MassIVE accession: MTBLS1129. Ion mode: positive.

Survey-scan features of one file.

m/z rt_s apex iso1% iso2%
174.953 23 2.5e3 - -
144.102 24 1.9e4 - -
403.087 24 5.9e3 - -
353.091 24 5.4e3 26 -
244.078 24 4.4e3 - -
371.060 24 1.5e4 14 -
247.044 24 1.1e4 - -
353.095 24 5.0e3 28 -
247.041 24 1.1e4 - -
236.995 24 4.6e3 - -
266.888 24 4.5e3 - -
273.653 24 4.4e3 - -
182.059 24 2.7e3 - -
176.038 24 2.4e3 - -
527.160 24 2.4e3 - -
166.083 24 2.4e3 - -
118.121 25 8.4e3 - -
255.010 25 4.0e3 - -
194.049 25 3.9e3 - -
307.912 25 3.7e3 - -
325.922 25 3.1e3 - -
241.979 26 3.6e3 - -
167.549 26 3.6e3 - -
339.068 26 2.6e3 - -
112.977 26 4.8e3 - -
218.980 27 1.0e4 - -
169.977 27 2.3e3 - -
232.013 27 6.1e3 - -
172.975 27 5.5e3 - -
241.976 27 3.6e3 - -
270.952 27 3.1e3 - -
137.969 27 3.0e3 - -
302.934 27 3.6e3 - -
160.133 28 8.7e3 12 -
125.070 28 6.8e3 - -
236.999 28 4.6e3 - -
176.037 28 2.5e3 - -
327.067 28 4.0e3 - -
279.092 29 7.1e3 - -
339.073 29 2.6e3 - -
302.927 29 2.6e3 - -
173.929 29 2.5e3 - -
202.038 30 7.4e3 - -
232.927 30 4.8e3 - -
208.943 30 3.5e3 - -
271.916 30 2.7e3 - -
272.936 30 4.2e3 - -
145.003 30 3.5e3 - -
255.945 30 8.3e3 - -
230.889 30 3.1e3 - -
123.040 31 6.1e3 - -
290.946 31 6.0e3 - -
257.975 31 5.1e3 - -
79.017 31 5.0e3 - -
279.910 31 3.1e3 - -
172.956 31 2.6e3 - -
162.006 31 3.4e3 - -
289.927 31 3.2e3 - -
189.122 31 3.0e3 - -
186.115 31 2.6e3 - -
198.940 31 1.7e4 - -
273.955 31 1.4e4 - -
88.022 31 1.3e4 - -
77.037 31 1.1e4 - -
231.908 31 1.0e4 - -
151.035 31 8.8e3 - -
101.949 31 4.3e3 - -
317.053 31 3.1e3 - -
132.903 31 3.0e3 - -
158.961 32 7.5e3 - -
185.023 32 6.1e3 - -
182.985 32 5.4e3 - -
146.028 32 5.3e3 - -
111.009 32 4.4e3 - -
126.990 32 4.3e3 - -
129.979 32 3.7e3 - -
239.966 32 3.5e3 - -
144.999 32 2.9e3 - -
213.976 32 2.3e3 - -
220.026 32 5.0e3 - -
169.046 32 2.7e3 - -
171.992 32 2.6e3 - -
361.185 32 1.3e4 - -
327.069 32 4.7e3 - -
112.050 33 6.6e3 - -
383.166 33 3.8e3 - -
324.057 33 3.0e3 - -
154.990 33 8.6e3 - -
203.146 33 6.6e3 - -
362.009 33 3.9e3 - -
259.522 33 2.7e3 - -
110.976 33 1.7e4 - -
237.992 33 1.4e4 - -
226.958 33 1.2e4 - -
136.025 33 1.1e4 - -
167.511 33 1.0e4 - -
234.028 33 8.4e3 - -
278.054 33 8.0e3 - -
265.023 33 7.9e3 - -
191.982 33 7.9e3 - -
393.003 33 7.3e3 - -
174.004 33 6.6e3 - -
309.049 33 6.4e3 - -
119.019 33 6.4e3 - -
154.036 33 6.1e3 - -
146.997 33 4.7e3 - -
316.985 33 4.6e3 - -
267.979 33 4.2e3 - -
173.010 33 4.1e3 - -
459.010 33 3.8e3 - -
260.043 33 3.8e3 - -
211.038 33 3.6e3 - -
333.481 33 3.6e3 - -
377.025 33 3.6e3 - -
244.968 33 3.5e3 - -
354.939 33 3.2e3 - -
520.976 33 3.0e3 - -
482.912 33 2.9e3 - -
203.522 33 2.8e3 - -
94.517 33 2.8e3 - -
413.970 33 2.6e3 - -
388.077 33 2.6e3 23 -
325.490 33 2.6e3 - -
172.045 33 2.5e3 - -
331.019 33 2.4e3 58 -
150.517 33 2.4e3 - -
466.940 33 2.4e3 - -
332.998 33 2.4e3 - -
159.522 33 2.3e3 - -
339.509 33 2.3e3 - -
302.971 34 1.4e4 - -
158.505 34 1.1e4 - -
206.033 34 6.0e3 - -
180.544 34 4.4e3 - -
252.988 34 4.1e3 - -
149.499 34 3.8e3 - -
85.511 34 2.6e3 - -
279.092 34 7.0e3 - -
320.978 34 4.7e3 - -
226.105 34 3.0e3 - -
96.961 34 3.7e3 - -
261.057 34 1.7e4 - -
317.977 34 4.4e3 - -
299.971 34 2.4e3 - -
302.004 34 2.3e3 - -
258.943 35 1.1e4 - -
276.957 35 3.1e3 - -
130.017 36 3.1e3 - -
350.958 36 2.6e3 - -
237.989 36 1.7e4 - -
295.066 36 8.4e3 - -
193.003 36 8.3e3 - -
205.021 36 7.9e3 25 15
117.519 36 5.7e3 - -
247.138 36 4.7e3 - -
108.513 36 3.7e3 - -
126.525 36 2.6e3 - -
120.020 36 2.4e3 - -
297.028 36 2.3e3 - -
350.953 36 3.4e3 - -
139.987 37 5.4e3 - -
232.927 37 4.8e3 - -
206.140 37 2.9e3 - -
176.555 37 4.7e3 - -
104.107 37 3.6e3 - -
182.986 38 4.8e3 - -
230.889 38 2.8e3 - -
172.957 38 2.4e3 - -
112.979 39 4.7e3 - -
129.979 39 3.9e3 - -
257.979 39 6.0e3 - -
357.078 39 3.2e3 24 -
171.994 39 2.5e3 - -
145.005 40 3.2e3 - -
220.166 40 2.5e3 - -
272.936 40 4.5e3 - -
198.941 40 3.1e3 - -
220.169 40 2.8e3 - -
202.014 40 3.6e3 - -
150.079 40 6.3e3 - -
169.978 41 2.4e3 - -
241.979 41 3.5e3 - -
348.070 41 1.3e4 - -
136.015 41 1.0e4 - -
278.024 41 4.3e3 - -
250.025 41 4.2e3 - -
221.017 41 3.6e3 - -
296.032 41 3.0e3 - -
125.516 41 2.9e3 - -
130.050 42 7.9e3 - -
227.035 42 2.6e3 - -
232.013 42 4.7e3 - -
279.096 43 5.8e3 - -
218.977 43 5.0e3 - -
279.092 43 6.1e3 - -
151.035 44 5.3e3 - -
282.910 44 2.3e3 - -
146.977 44 3.3e3 - -
173.929 44 2.7e3 - -
266.882 44 2.6e3 - -
